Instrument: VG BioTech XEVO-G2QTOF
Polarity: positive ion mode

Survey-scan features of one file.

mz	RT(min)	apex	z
141.959	9.05	5.0e2	-
182.962	9.05	2.7e2	-
182.984	9.05	4.7e2	-
143.959	9.06	2.8e2	-
128.949	9.06	3.1e2	-
112.519	9.07	4.6e2	-
182.984	9.07	5.6e2	-
223.987	9.08	3.0e2	-
186.980	9.08	4.1e2	-
113.016	9.08	3.7e2	-
143.962	9.09	3.2e2	-
110.521	9.09	4.7e2	-
199.989	9.09	3.0e2	-
186.984	9.10	3.6e2	-
112.517	9.11	3.6e2	-
169.979	9.12	2.9e2	-
110.522	9.12	3.5e2	-
140.996	9.12	3.1e2	-
141.962	9.12	2.8e2	-
128.950	9.12	3.0e2	-
130.966	9.13	3.8e2	-
139.989	9.13	5.1e2	-
199.987	9.14	3.2e2	-
141.984	9.16	2.8e2	-
113.016	9.16	4.7e2	-
186.981	9.17	4.2e2	-
182.987	9.17	4.7e2	-
354.288	9.18	2.8e2	-
154.990	9.18	4.8e2	-
223.987	9.18	3.1e2	-
110.520	9.18	4.0e2	-
171.150	9.19	2.9e2	-
182.983	9.21	4.1e2	-
112.519	9.21	4.6e2	-
158.002	9.22	2.7e2	-
199.989	9.23	2.7e2	-
279.094	9.23	2.8e2	-
141.958	9.24	5.3e2	-
112.517	9.25	4.0e2	-
182.987	9.25	6.2e2	-
186.984	9.25	2.7e2	-
113.017	9.25	4.8e2	-
186.981	9.25	4.0e2	-
110.520	9.26	3.4e2	-
112.518	9.27	4.1e2	-
186.981	9.28	4.2e2	-
143.960	9.28	3.0e2	-
109.020	9.28	3.0e2	-
140.995	9.28	2.9e2	-
130.965	9.28	2.7e2	-
112.521	9.28	2.9e2	-
223.989	9.29	3.2e2	-
139.988	9.30	5.4e2	-
158.003	9.30	2.9e2	-
186.983	9.30	4.8e2	-
112.520	9.30	3.0e2	-
195.994	9.30	2.8e2	-
113.018	9.33	4.8e2	-
112.520	9.34	4.0e2	-
159.965	9.34	3.3e2	1
158.006	9.34	3.2e2	-
171.152	9.35	2.8e2	-
171.148	9.36	3.0e2	-
110.521	9.36	3.7e2	-
182.986	9.36	5.1e2	-
112.520	9.36	4.2e2	-
186.958	9.37	5.5e2	-
186.955	9.38	6.0e2	-
131.534	9.39	3.1e2	-
141.958	9.40	4.3e2	-
154.990	9.40	3.7e2	-
182.986	9.41	4.8e2	-
112.521	9.41	3.5e2	-
143.959	9.41	2.8e2	-
111.519	9.42	4.7e2	-
141.982	9.44	2.7e2	-
201.205	9.44	3.8e2	-
130.966	9.45	3.8e2	-
171.149	9.45	3.0e2	-
186.986	9.48	3.4e2	-
154.990	9.50	2.7e2	-
241.885	9.51	2.7e2	-
141.959	9.52	5.4e2	-
140.996	9.52	3.4e2	-
182.961	9.52	2.7e2	-
186.989	9.52	2.8e2	-
110.521	9.53	3.6e2	-
131.533	9.53	2.9e2	-
130.007	9.53	3.1e2	-
154.991	9.53	2.8e2	-
113.964	9.54	2.7e2	-
182.963	9.55	3.0e2	-
182.985	9.56	4.9e2	-
154.988	9.56	3.0e2	-
158.005	9.57	2.8e2	-
186.955	9.57	6.4e2	1
141.980	9.60	2.7e2	-
141.959	9.60	6.3e2	-
223.991	9.60	3.1e2	-
182.963	9.60	3.1e2	-
